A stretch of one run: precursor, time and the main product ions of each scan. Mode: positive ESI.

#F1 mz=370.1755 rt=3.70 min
100.9668 (6)
105.0359 (26)
105.0685 (6)
115.0909 (10)
120.0489 (100)
121.0337 (12)
188.1140 (6)
197.1394 (9)
215.1189 (5)
216.1202 (8)
225.1232 (8)
234.1189 (7)
254.1757 (5)
325.1392 (6)

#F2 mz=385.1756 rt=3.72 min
105.0367 (43)
107.0528 (11)
119.0546 (17)
147.0481 (100)
148.0491 (8)
186.0991 (11)
188.1074 (26)
201.1060 (11)
203.1205 (14)
219.1135 (12)
220.1022 (14)
232.1030 (8)
234.0996 (7)
237.1254 (9)

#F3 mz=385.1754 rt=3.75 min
105.0396 (100)
110.0673 (11)
121.0325 (16)
147.0490 (50)
188.1137 (41)
201.1005 (12)
202.1246 (12)
203.1214 (30)
204.0583 (11)
204.1108 (11)
218.1242 (11)
223.1423 (38)
224.1287 (11)
249.1213 (25)

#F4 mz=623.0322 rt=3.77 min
289.9424 (8)
331.9532 (11)
351.9589 (10)
393.9708 (23)
413.9763 (18)
415.9741 (15)
455.9873 (22)
457.9808 (6)
475.9925 (23)
477.9898 (35)
540.0057 (100)
541.0146 (11)
558.0170 (30)
623.0332 (94)

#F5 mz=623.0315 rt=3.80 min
289.9421 (8)
331.9547 (18)
351.9601 (8)
393.9688 (21)
413.9745 (15)
415.9721 (13)
455.9821 (19)
457.9850 (9)
475.9956 (29)
477.9875 (42)
540.0066 (100)
541.0117 (14)
558.0106 (36)
623.0314 (91)

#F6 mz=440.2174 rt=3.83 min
105.0391 (100)
106.0430 (9)
122.0674 (5)
190.0843 (6)
201.1055 (14)
204.1055 (25)
215.1446 (6)
219.1149 (23)
220.1005 (14)
273.1640 (5)
304.1505 (6)
318.1732 (8)
319.1697 (10)
320.1781 (5)

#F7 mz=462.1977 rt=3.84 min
147.1223 (5)
157.1050 (14)
211.1407 (6)
244.0811 (5)
298.1526 (10)
312.0874 (4)
312.1674 (100)
313.1373 (6)
313.1722 (12)
314.1626 (8)
341.1335 (7)
416.1945 (4)
418.2074 (6)
462.1964 (76)

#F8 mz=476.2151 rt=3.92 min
126.0302 (3)
157.1070 (3)
183.1186 (4)
244.0978 (8)
312.0815 (3)
312.1683 (100)
313.1678 (18)
314.1383 (3)
314.1547 (3)
341.1447 (8)
358.1776 (10)
414.2206 (3)
432.2038 (3)
476.2137 (66)

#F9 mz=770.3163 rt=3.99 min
213.1016 (15)
214.0991 (2)
227.1133 (2)
259.1076 (2)
266.1237 (1)
377.0552 (1)
377.1457 (30)
378.1483 (6)
413.2051 (1)
415.2154 (1)
416.0080 (1)
416.1561 (100)
417.1602 (28)
418.1632 (5)

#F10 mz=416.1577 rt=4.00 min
105.0374 (15)
107.0947 (3)
174.0913 (5)
188.1140 (7)
197.0780 (6)
198.0577 (18)
213.1019 (100)
214.0872 (34)
215.0830 (5)
242.0802 (4)
259.1075 (17)
266.1264 (17)
299.0890 (3)
416.1578 (63)

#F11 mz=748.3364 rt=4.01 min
105.0395 (4)
174.0944 (14)
188.1096 (11)
227.1171 (26)
228.1170 (5)
237.1234 (14)
355.1662 (3)
377.1449 (60)
378.1489 (22)
391.1604 (100)
392.1645 (33)
393.1639 (6)
394.1725 (10)
395.1815 (3)

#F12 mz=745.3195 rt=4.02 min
174.0952 (1)
188.1091 (3)
227.1168 (22)
228.1162 (3)
237.1267 (1)
273.1212 (2)
377.1451 (61)
378.1483 (14)
379.1520 (2)
391.1608 (100)
392.1634 (22)
393.1658 (3)
394.1722 (1)

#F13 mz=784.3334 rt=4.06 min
227.1167 (8)
266.1279 (9)
267.1293 (1)
377.1464 (17)
378.1502 (5)
391.1557 (5)
416.1567 (3)
427.2184 (5)
428.2227 (2)
430.0378 (2)
430.0746 (3)
430.1717 (100)
431.1746 (29)
432.1732 (3)

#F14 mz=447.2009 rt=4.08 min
115.0921 (31)
116.0811 (7)
130.0692 (100)
131.0709 (14)
158.0599 (11)
227.1169 (47)
228.1197 (8)
233.1369 (7)
272.1121 (11)
272.1447 (16)
273.1246 (15)
290.1475 (42)
291.1542 (14)
381.1478 (12)

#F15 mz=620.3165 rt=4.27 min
289.9454 (7)
331.9549 (14)
351.9587 (9)
393.9744 (21)
413.9772 (17)
415.9723 (14)
455.9889 (20)
457.9804 (9)
475.9944 (21)
477.9879 (34)
540.0053 (100)
541.0106 (10)
558.0186 (34)
618.3079 (11)

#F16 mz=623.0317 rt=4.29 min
289.9453 (9)
331.9554 (16)
351.9599 (9)
393.9706 (29)
413.9767 (15)
415.9699 (19)
455.9875 (21)
457.9833 (7)
475.9937 (30)
477.9887 (43)
540.0068 (100)
541.0116 (14)
558.0167 (39)
623.0319 (99)

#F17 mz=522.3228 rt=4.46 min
126.0267 (92)
147.1206 (43)
157.1046 (80)
159.1195 (100)
161.1362 (48)
171.1216 (38)
183.1222 (41)
185.1350 (40)
197.1346 (47)
199.1516 (42)
211.1513 (51)
250.1099 (41)
253.1988 (41)
504.3120 (99)

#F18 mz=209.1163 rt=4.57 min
105.0427 (6)
121.0359 (10)
122.0390 (6)
133.0077 (6)
133.0315 (21)
135.0448 (16)
136.0520 (4)
149.0271 (84)
149.0635 (4)
150.0237 (10)
153.0760 (5)
163.0444 (100)
164.0471 (7)

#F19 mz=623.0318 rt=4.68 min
289.9422 (6)
331.9543 (13)
351.9599 (8)
353.9543 (6)
393.9713 (21)
413.9747 (16)
415.9715 (13)
455.9864 (21)
475.9940 (23)
477.9883 (38)
540.0059 (100)
541.0070 (11)
558.0173 (35)
623.0312 (96)

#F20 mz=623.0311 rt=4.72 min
289.9437 (7)
331.9515 (14)
351.9610 (10)
393.9702 (25)
413.9776 (15)
415.9729 (12)
455.9895 (21)
457.9826 (7)
475.9926 (23)
477.9883 (41)
540.0056 (100)
541.0074 (13)
558.0165 (37)
623.0317 (99)

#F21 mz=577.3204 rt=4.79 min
148.0078 (23)
201.1677 (5)
236.0637 (5)
504.3127 (17)
505.3108 (5)
522.3224 (25)
523.3263 (9)
526.2954 (15)
544.3055 (100)
545.3077 (15)
560.2723 (15)
561.2750 (6)
562.3151 (30)
563.3219 (5)

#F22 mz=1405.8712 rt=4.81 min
522.3234 (60)
523.3293 (14)
540.3365 (76)
541.3323 (37)
542.3356 (9)
558.3451 (85)
559.3508 (30)
580.3273 (100)
581.3358 (35)
582.3212 (13)
1115.6765 (21)
1116.7186 (16)
1137.6824 (20)
1138.6731 (17)

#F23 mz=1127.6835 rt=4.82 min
522.3234 (88)
523.2877 (9)
523.3303 (24)
524.2858 (8)
524.3290 (9)
540.3319 (100)
541.3352 (32)
542.3358 (16)
558.3437 (53)
559.3512 (12)
562.3217 (9)
580.3322 (97)
581.3271 (36)
582.3260 (9)

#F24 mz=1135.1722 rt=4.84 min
522.3267 (15)
523.3307 (5)
540.3330 (15)
541.3417 (6)
542.3459 (3)
544.3084 (2)
558.3461 (11)
559.3485 (5)
560.3523 (2)
562.3176 (11)
563.3251 (3)
580.3279 (100)
581.3303 (24)
582.3300 (5)

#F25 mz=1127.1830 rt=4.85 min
522.3276 (100)
523.3273 (27)
524.3228 (12)
538.3279 (10)
540.3384 (91)
541.3315 (22)
542.3152 (13)
558.3480 (62)
559.3499 (10)
562.3154 (8)
580.3255 (99)
581.3272 (34)
582.3325 (15)
1115.6982 (8)

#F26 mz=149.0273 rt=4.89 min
108.0313 (3)
111.0417 (6)
120.9904 (3)
121.0338 (100)
122.0392 (8)
149.0271 (79)

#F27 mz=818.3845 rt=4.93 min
578.2491 (5)
594.1793 (6)
594.2795 (88)
595.2291 (11)
595.2859 (21)
596.2084 (11)
596.2947 (100)
597.2910 (37)
598.2585 (11)
600.2894 (18)
612.3123 (6)
613.2799 (9)
614.3009 (27)
615.3094 (9)

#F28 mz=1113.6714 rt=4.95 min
502.2986 (19)
503.2999 (5)
504.3115 (18)
505.3180 (5)
520.3062 (18)
521.3138 (7)
522.3234 (100)
523.3267 (34)
524.3232 (9)
538.3177 (7)
540.3353 (39)
541.3383 (13)
558.3444 (10)
559.3467 (3)

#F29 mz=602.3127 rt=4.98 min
125.1092 (3)
153.0959 (3)
164.0219 (3)
169.9887 (4)
215.1727 (3)
226.0186 (4)
335.2695 (3)
381.2158 (3)
413.3212 (3)
580.2492 (3)
596.2944 (3)
600.1194 (5)
600.3013 (37)
602.3085 (100)

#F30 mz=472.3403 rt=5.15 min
107.0926 (9)
121.1102 (6)
146.1061 (5)
163.0635 (6)
177.1673 (5)
183.1185 (6)
199.1528 (8)
223.1569 (5)
245.0777 (7)
260.0473 (5)
293.2061 (5)
313.2118 (5)
453.2962 (10)
472.3379 (100)

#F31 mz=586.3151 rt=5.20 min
140.0751 (2)
148.0067 (3)
173.1296 (2)
184.0734 (2)
231.1574 (2)
248.0226 (3)
253.1991 (2)
259.2214 (2)
287.2240 (2)
363.2146 (2)
518.3168 (2)
562.2693 (2)
584.2940 (7)
586.3168 (100)

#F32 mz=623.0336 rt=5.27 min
331.9570 (13)
351.9568 (10)
393.9692 (24)
413.9734 (17)
415.9711 (15)
455.9868 (17)
475.9950 (21)
477.9897 (45)
540.0051 (99)
541.0034 (12)
558.0183 (39)
580.2938 (8)
598.3058 (11)
623.0311 (100)

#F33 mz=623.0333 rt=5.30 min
287.9502 (8)
331.9558 (12)
351.9610 (10)
393.9689 (23)
413.9733 (13)
415.9724 (14)
455.9881 (19)
457.9780 (8)
475.9949 (28)
477.9888 (37)
540.0057 (100)
541.0063 (15)
558.0161 (35)
623.0336 (90)

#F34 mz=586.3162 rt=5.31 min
107.0947 (1)
148.0079 (1)
154.1308 (1)
185.0547 (1)
210.0919 (1)
274.2207 (1)
531.3431 (2)
566.2888 (2)
568.2934 (3)
581.2792 (1)
581.3152 (2)
583.2859 (2)
584.3024 (13)
586.3154 (100)

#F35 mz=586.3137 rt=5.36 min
126.0193 (2)
149.1356 (2)
171.1254 (2)
184.0798 (2)
201.1710 (2)
215.1815 (2)
522.2980 (2)
558.0073 (2)
560.2471 (2)
566.3016 (4)
580.2819 (2)
584.1589 (2)
584.2983 (53)
586.3153 (100)

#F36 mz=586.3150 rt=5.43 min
169.9851 (1)
215.1832 (1)
225.9921 (1)
226.0184 (4)
312.1521 (1)
548.2803 (1)
558.0234 (1)
562.2937 (1)
566.2908 (2)
568.2909 (2)
584.0682 (2)
584.1456 (1)
584.3015 (50)
586.3120 (100)

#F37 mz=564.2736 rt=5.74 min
131.0944 (1)
148.0097 (6)
184.0776 (3)
507.2356 (2)
525.2551 (2)
526.2332 (1)
526.2989 (3)
528.2940 (3)
528.3193 (3)
543.2524 (3)
544.2636 (1)
546.3101 (2)
562.2750 (1)
564.2718 (100)

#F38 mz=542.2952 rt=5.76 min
104.1141 (23)
125.0051 (6)
146.9834 (9)
148.0082 (65)
184.0768 (100)
185.0849 (6)
215.1778 (7)
337.2760 (6)
416.2916 (17)
417.2916 (13)
418.2829 (5)
483.2369 (13)
484.2506 (5)
542.2993 (22)

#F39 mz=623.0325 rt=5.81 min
289.9444 (7)
331.9495 (10)
351.9548 (9)
393.9684 (22)
413.9729 (14)
415.9636 (12)
455.9854 (20)
457.9824 (7)
475.9916 (26)
477.9896 (39)
540.0044 (100)
541.0103 (10)
558.0146 (38)
623.0339 (100)

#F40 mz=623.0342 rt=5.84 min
289.9449 (6)
331.9546 (11)
351.9645 (14)
393.9711 (23)
413.9755 (16)
415.9747 (15)
455.9832 (17)
475.9911 (22)
477.9890 (33)
478.9930 (6)
540.0062 (100)
541.0072 (11)
558.0159 (28)
623.0321 (91)

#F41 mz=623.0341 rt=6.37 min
289.9438 (8)
331.9515 (12)
351.9612 (8)
393.9700 (27)
413.9762 (11)
415.9707 (13)
455.9852 (20)
475.9919 (21)
477.9931 (36)
478.9886 (8)
540.0053 (100)
541.0098 (9)
558.0151 (31)
623.0339 (81)

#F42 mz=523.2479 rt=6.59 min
98.9852 (5)
104.1138 (15)
142.9427 (100)
144.9367 (14)
177.1369 (4)
184.0222 (6)
184.0785 (91)
185.0730 (4)
190.9548 (5)
341.2666 (7)
341.3000 (12)
506.3591 (10)
507.3485 (4)
523.2453 (73)

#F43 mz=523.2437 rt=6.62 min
104.1135 (7)
131.0650 (6)
142.9427 (100)
144.9319 (11)
155.0162 (7)
171.1055 (5)
172.9657 (6)
184.0715 (51)
185.0838 (8)
194.9947 (6)
221.1926 (6)
267.2782 (6)
341.3090 (19)
523.2465 (60)

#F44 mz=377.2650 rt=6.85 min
95.0932 (10)
105.0732 (10)
117.0767 (9)
132.0953 (9)
147.1223 (9)
161.1370 (12)
175.1134 (18)
185.1335 (19)
187.1534 (14)
199.1524 (11)
269.2244 (10)
287.2405 (9)
337.1984 (19)
377.2603 (100)

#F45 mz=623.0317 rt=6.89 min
331.9535 (12)
333.9563 (6)
351.9583 (11)
393.9704 (26)
413.9772 (14)
415.9704 (13)
455.9864 (23)
457.9871 (8)
475.9915 (24)
477.9860 (40)
540.0053 (100)
541.0109 (19)
558.0153 (27)
623.0322 (85)

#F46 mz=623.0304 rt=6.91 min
287.9514 (8)
331.9525 (10)
351.9593 (9)
393.9710 (24)
413.9742 (11)
415.9678 (14)
455.9788 (16)
457.9821 (7)
475.9929 (25)
477.9852 (33)
540.0043 (100)
541.0101 (10)
558.0187 (33)
623.0329 (81)

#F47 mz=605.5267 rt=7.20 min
121.0724 (3)
125.0946 (4)
203.1132 (3)
207.9924 (3)
219.1450 (3)
325.2116 (100)
326.2171 (18)
339.1927 (5)
353.2690 (3)
557.5173 (4)
573.5015 (3)
605.5261 (55)

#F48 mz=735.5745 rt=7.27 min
109.1113 (8)
184.0771 (63)
185.0794 (7)
200.9591 (5)
308.1085 (5)
325.2011 (7)
377.2748 (11)
379.1761 (7)
379.2079 (5)
379.2780 (100)
380.2886 (23)
381.2938 (10)
733.3320 (5)
733.5514 (6)

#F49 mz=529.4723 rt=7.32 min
175.1548 (2)
204.1093 (4)
204.1366 (2)
206.0504 (3)
287.1852 (3)
287.2252 (3)
325.2062 (4)
355.1746 (2)
413.3543 (2)
511.3959 (8)
511.4649 (36)
512.4012 (6)
512.4547 (15)
529.4724 (100)

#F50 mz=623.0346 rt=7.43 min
287.9475 (9)
331.9549 (12)
351.9637 (9)
393.9721 (30)
413.9682 (20)
415.9735 (14)
455.9847 (20)
475.9946 (29)
477.9886 (41)
539.9181 (9)
540.0053 (100)
540.9988 (13)
558.0166 (30)
623.0291 (88)

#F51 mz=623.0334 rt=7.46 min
184.0757 (23)
289.9492 (8)
331.9581 (10)
351.9639 (9)
393.9648 (19)
413.9817 (18)
415.9711 (12)
455.9852 (20)
475.9895 (27)
477.9875 (40)
540.0051 (100)
541.0048 (13)
558.0208 (26)
623.0297 (84)

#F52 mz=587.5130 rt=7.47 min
197.1954 (1)
220.1237 (1)
331.1146 (1)
331.2282 (2)
360.2431 (2)
539.4939 (2)
551.4550 (2)
551.4952 (2)
569.4055 (2)
569.5117 (16)
570.5206 (4)
571.4646 (2)
585.2624 (2)
587.5157 (100)

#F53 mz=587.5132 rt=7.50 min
121.0923 (5)
135.0079 (6)
147.1093 (5)
149.9930 (5)
329.2284 (5)
569.4263 (11)
569.4994 (13)
570.4976 (15)
585.5016 (6)
587.5129 (100)

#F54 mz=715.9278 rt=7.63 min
144.0695 (5)
168.0715 (6)
184.0756 (100)
185.0743 (6)
186.0409 (6)
186.0782 (18)
200.9521 (5)
204.0913 (33)
252.2720 (7)
264.2629 (17)
520.5062 (25)
532.4642 (8)
573.3381 (5)
579.4690 (6)

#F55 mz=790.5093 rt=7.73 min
125.0071 (2)
148.0079 (14)
184.0761 (100)
185.0804 (6)
186.0769 (3)
204.0796 (3)
264.2634 (2)
383.3283 (2)
488.2768 (22)
489.2843 (10)
490.2670 (2)
504.5184 (2)
665.5084 (2)
790.5052 (2)

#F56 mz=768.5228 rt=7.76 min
126.0268 (48)
184.0768 (100)
226.9529 (11)
302.1487 (13)
323.2763 (22)
324.2534 (12)
324.2762 (14)
341.2826 (45)
342.2899 (12)
370.1953 (11)
466.2374 (16)
466.2970 (83)
467.3008 (30)
469.3057 (12)

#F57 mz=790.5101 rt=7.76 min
148.0102 (19)
184.0758 (100)
185.0759 (10)
204.0897 (2)
208.2147 (2)
366.1329 (2)
488.2779 (30)
489.2723 (9)
490.2821 (3)
506.2971 (3)
605.5504 (3)
606.5497 (2)
665.4857 (2)
790.5005 (2)

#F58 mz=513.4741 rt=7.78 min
128.9558 (1)
160.1026 (3)
174.1217 (1)
256.2614 (2)
283.2627 (3)
313.2740 (2)
383.3320 (1)
424.3563 (1)
495.3391 (1)
495.4657 (40)
496.4682 (21)
497.4310 (2)
497.4704 (5)
513.4742 (100)

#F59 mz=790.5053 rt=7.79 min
125.0024 (2)
148.0064 (23)
184.0124 (2)
184.0752 (100)
185.0772 (9)
186.0789 (2)
200.9629 (3)
204.0927 (3)
488.2780 (35)
489.2083 (3)
489.2870 (8)
490.2064 (2)
490.2836 (5)
790.4962 (4)

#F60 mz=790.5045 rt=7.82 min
125.0051 (2)
147.9770 (4)
148.0071 (27)
168.0652 (2)
184.0760 (100)
185.0780 (6)
186.0797 (2)
488.2783 (30)
489.2823 (9)
490.2747 (3)
605.5412 (2)
665.4596 (2)
665.5043 (2)
788.5480 (2)

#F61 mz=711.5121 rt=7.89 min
539.4683 (10)
539.5027 (12)
540.4828 (11)
557.4037 (16)
557.5024 (74)
558.5020 (35)
559.4970 (8)
619.4525 (29)
620.4616 (9)
637.4548 (15)
693.4637 (14)
693.5060 (16)
694.4915 (7)
711.5027 (100)

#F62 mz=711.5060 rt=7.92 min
184.0769 (12)
539.4902 (24)
540.4846 (10)
557.5048 (100)
558.5035 (37)
619.4557 (28)
620.1927 (7)
637.4687 (26)
638.4478 (9)
638.4880 (11)
693.4315 (12)
693.4949 (26)
694.4929 (8)
711.5062 (93)

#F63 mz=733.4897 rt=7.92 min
184.0449 (7)
184.0753 (100)
184.8976 (5)
200.9278 (5)
200.9584 (18)
383.3214 (9)
539.4929 (6)
557.4981 (14)
604.3409 (5)
674.4871 (5)
715.4890 (20)
716.4766 (10)
731.5403 (6)
733.4957 (21)

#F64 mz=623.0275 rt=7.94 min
331.9520 (21)
351.9548 (8)
353.9493 (8)
393.9197 (6)
393.9613 (15)
413.9807 (14)
415.9654 (14)
455.9856 (32)
475.9896 (20)
477.9862 (42)
540.0010 (93)
541.0070 (17)
558.0132 (34)
623.0288 (100)

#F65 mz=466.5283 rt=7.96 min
124.9935 (4)
126.0312 (4)
140.0788 (4)
167.0639 (3)
184.8897 (4)
193.0146 (3)
270.3211 (4)
466.5295 (100)

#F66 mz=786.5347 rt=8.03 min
125.0093 (3)
146.9823 (2)
148.0078 (17)
184.0759 (100)
185.0814 (7)
486.2628 (11)
487.2635 (4)
488.2063 (2)
488.2849 (17)
489.2770 (2)
504.2762 (7)
527.2634 (2)
599.4747 (2)
661.5208 (4)

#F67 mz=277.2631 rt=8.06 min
95.0435 (6)
95.0627 (20)
108.0712 (4)
123.1100 (5)
150.1121 (6)
179.0867 (6)
219.0617 (3)
233.1347 (4)
277.2616 (100)

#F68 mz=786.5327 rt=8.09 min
125.0076 (2)
146.9845 (2)
148.0087 (20)
184.0768 (100)
185.0802 (7)
310.9241 (2)
361.2513 (2)
486.2671 (11)
487.2658 (4)
488.2763 (14)
504.2766 (7)
505.2691 (3)
661.5226 (5)
786.5355 (2)

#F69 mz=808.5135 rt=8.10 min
146.9891 (4)
147.1194 (3)
184.0755 (100)
185.0777 (10)
336.9361 (3)
510.2603 (18)
511.2499 (3)
526.2576 (25)
527.2603 (7)
528.2625 (6)
627.5034 (4)
751.5099 (4)
806.4861 (2)
808.5142 (32)

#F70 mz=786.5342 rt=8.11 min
146.9872 (3)
148.0061 (23)
184.0758 (100)
185.0795 (8)
486.2663 (19)
487.2623 (5)
488.2727 (9)
504.2611 (5)
505.2866 (4)
528.2548 (3)
661.4164 (2)
661.5113 (9)
662.5182 (3)
786.5364 (7)

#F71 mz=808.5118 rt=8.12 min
146.9779 (5)
184.0761 (100)
207.9962 (4)
226.9454 (3)
242.9487 (2)
510.2327 (8)
510.2659 (18)
514.4569 (3)
526.2594 (26)
527.2584 (12)
625.5314 (2)
751.5158 (2)
752.5242 (3)
808.5130 (35)

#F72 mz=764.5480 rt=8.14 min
126.0284 (18)
175.1521 (11)
184.0760 (100)
208.0650 (12)
215.1806 (13)
339.2745 (20)
354.1821 (13)
393.2982 (23)
464.2318 (15)
464.2814 (71)
465.2811 (26)
466.2895 (18)
638.4504 (11)
697.5229 (12)

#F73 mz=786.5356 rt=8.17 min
148.0085 (34)
184.0758 (100)
393.2500 (4)
393.2940 (8)
394.3162 (4)
413.2663 (9)
486.1906 (5)
486.2632 (41)
487.2545 (8)
488.2852 (13)
504.2716 (13)
505.2779 (5)
661.5131 (12)
662.5204 (4)

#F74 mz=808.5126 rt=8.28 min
146.9896 (8)
173.0299 (2)
184.0761 (100)
185.0799 (9)
186.0741 (2)
200.9551 (7)
467.2540 (2)
510.2577 (6)
526.2537 (42)
527.2563 (13)
528.2584 (5)
605.5432 (2)
664.5274 (2)
808.5105 (46)

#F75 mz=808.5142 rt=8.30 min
98.9923 (3)
146.9841 (8)
184.0349 (8)
184.0755 (100)
185.0779 (4)
186.0757 (3)
413.2709 (3)
510.2563 (6)
526.1825 (6)
526.2583 (39)
527.2578 (15)
528.2441 (4)
806.5638 (3)
808.5128 (51)

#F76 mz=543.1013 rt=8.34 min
135.0098 (10)
173.1148 (6)
184.0834 (6)
200.9564 (18)
256.2633 (6)
523.4087 (9)
523.4956 (42)
524.4465 (7)
524.4773 (7)
524.5235 (12)
525.4985 (6)
541.3864 (49)
541.5021 (100)
543.1012 (22)

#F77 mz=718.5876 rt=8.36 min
174.9545 (5)
184.0765 (100)
186.0830 (6)
264.2769 (6)
265.2785 (5)
282.2493 (9)
282.2800 (17)
283.2809 (6)
300.2879 (17)
319.3037 (6)
520.4993 (5)
538.5191 (21)
539.5222 (15)
556.5272 (12)

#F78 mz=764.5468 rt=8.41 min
126.0262 (34)
147.1188 (25)
184.0756 (90)
189.1695 (17)
201.1661 (25)
208.0634 (26)
215.1783 (30)
226.9540 (25)
297.2524 (20)
321.2498 (16)
339.2629 (33)
464.2793 (100)
465.2869 (50)
638.4637 (18)

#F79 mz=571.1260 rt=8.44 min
135.0086 (5)
158.9757 (4)
184.8900 (10)
192.1716 (3)
200.9487 (8)
252.8658 (3)
311.2981 (5)
312.3275 (7)
387.2639 (3)
543.0970 (19)
544.1050 (13)
545.0988 (8)
569.5877 (4)
571.1282 (100)

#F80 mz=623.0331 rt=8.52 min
289.9338 (12)
331.9563 (25)
351.9655 (10)
393.9687 (20)
413.9774 (23)
415.9749 (12)
455.9435 (10)
455.9845 (15)
475.9876 (26)
477.9857 (43)
540.0038 (100)
541.0042 (13)
558.0181 (37)
623.0309 (86)

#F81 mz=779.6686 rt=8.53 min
126.1428 (8)
146.9804 (16)
158.9717 (7)
170.1385 (8)
174.9563 (7)
175.1571 (7)
184.0771 (100)
200.9516 (11)
218.9238 (7)
226.9474 (14)
324.2428 (9)
369.3473 (17)
441.3008 (8)
779.6624 (55)

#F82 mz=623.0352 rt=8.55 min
331.9489 (17)
351.9587 (15)
391.9797 (10)
393.9708 (20)
413.9711 (19)
415.9804 (8)
455.9881 (15)
475.9948 (29)
477.9869 (49)
540.0058 (98)
541.0074 (12)
558.0188 (42)
621.0784 (11)
623.0329 (100)

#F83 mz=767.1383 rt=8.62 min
126.0224 (7)
135.1217 (5)
149.1385 (8)
184.0743 (27)
203.1804 (5)
208.0632 (11)
215.1847 (7)
226.9537 (30)
300.1293 (7)
339.2795 (10)
464.2843 (29)
465.2814 (14)
466.2915 (9)
767.1380 (100)

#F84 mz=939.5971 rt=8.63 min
148.0036 (5)
158.9693 (6)
200.9606 (6)
216.9135 (4)
226.9572 (14)
336.9110 (6)
352.8690 (4)
362.9346 (4)
510.2634 (11)
526.2320 (5)
661.4107 (4)
809.5044 (6)
937.5787 (17)
939.6043 (100)

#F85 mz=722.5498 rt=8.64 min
134.9995 (3)
158.9520 (2)
184.0177 (3)
184.0768 (100)
185.0818 (5)
200.9568 (6)
201.1667 (3)
226.9355 (2)
226.9553 (5)
244.9681 (3)
252.8849 (3)
299.1274 (2)
467.3158 (3)
550.7528 (3)

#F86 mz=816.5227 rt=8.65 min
125.0093 (2)
148.0087 (18)
184.0011 (2)
184.0764 (100)
185.0739 (7)
200.9570 (3)
226.9604 (2)
351.2360 (2)
488.1877 (2)
488.2362 (5)
488.2794 (25)
489.2816 (6)
490.2782 (3)
511.2581 (2)

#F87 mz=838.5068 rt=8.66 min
146.9880 (9)
184.0798 (16)
226.9572 (23)
294.9401 (12)
362.9310 (12)
430.9173 (11)
510.2401 (20)
511.2654 (12)
776.6019 (19)
777.5938 (13)
835.6231 (12)
835.6721 (20)
836.6896 (9)
838.5015 (100)

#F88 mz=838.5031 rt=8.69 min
146.9831 (15)
184.0779 (30)
200.9571 (8)
226.9505 (30)
294.8625 (6)
362.9235 (12)
510.2625 (100)
511.2581 (26)
512.2625 (8)
653.5797 (7)
653.6162 (11)
655.5689 (7)
776.5838 (8)
838.5103 (79)

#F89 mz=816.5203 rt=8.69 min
148.0101 (19)
149.0027 (2)
184.0760 (100)
184.8897 (2)
185.0751 (3)
200.9541 (3)
216.9265 (2)
488.2807 (32)
489.1957 (2)
489.2780 (10)
490.2741 (3)
691.5032 (3)
692.4825 (2)
812.4995 (3)

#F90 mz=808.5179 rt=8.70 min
146.9841 (14)
184.0772 (100)
184.8702 (5)
185.0820 (5)
200.9545 (14)
207.9953 (6)
226.9527 (14)
336.9315 (5)
510.2533 (13)
526.2601 (50)
527.2531 (17)
558.4787 (7)
669.4636 (5)
808.5204 (66)

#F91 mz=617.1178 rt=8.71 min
135.0073 (4)
193.1958 (2)
216.9184 (4)
284.8125 (4)
299.0409 (3)
299.0636 (3)
346.7625 (3)
356.0887 (3)
477.1650 (2)
558.0081 (4)
617.1173 (100)

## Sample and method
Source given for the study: animalia
Mass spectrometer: maXis
Preparation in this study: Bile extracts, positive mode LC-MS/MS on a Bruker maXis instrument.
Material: bile
Method: positive mode LC-MS/MS, maXis
Data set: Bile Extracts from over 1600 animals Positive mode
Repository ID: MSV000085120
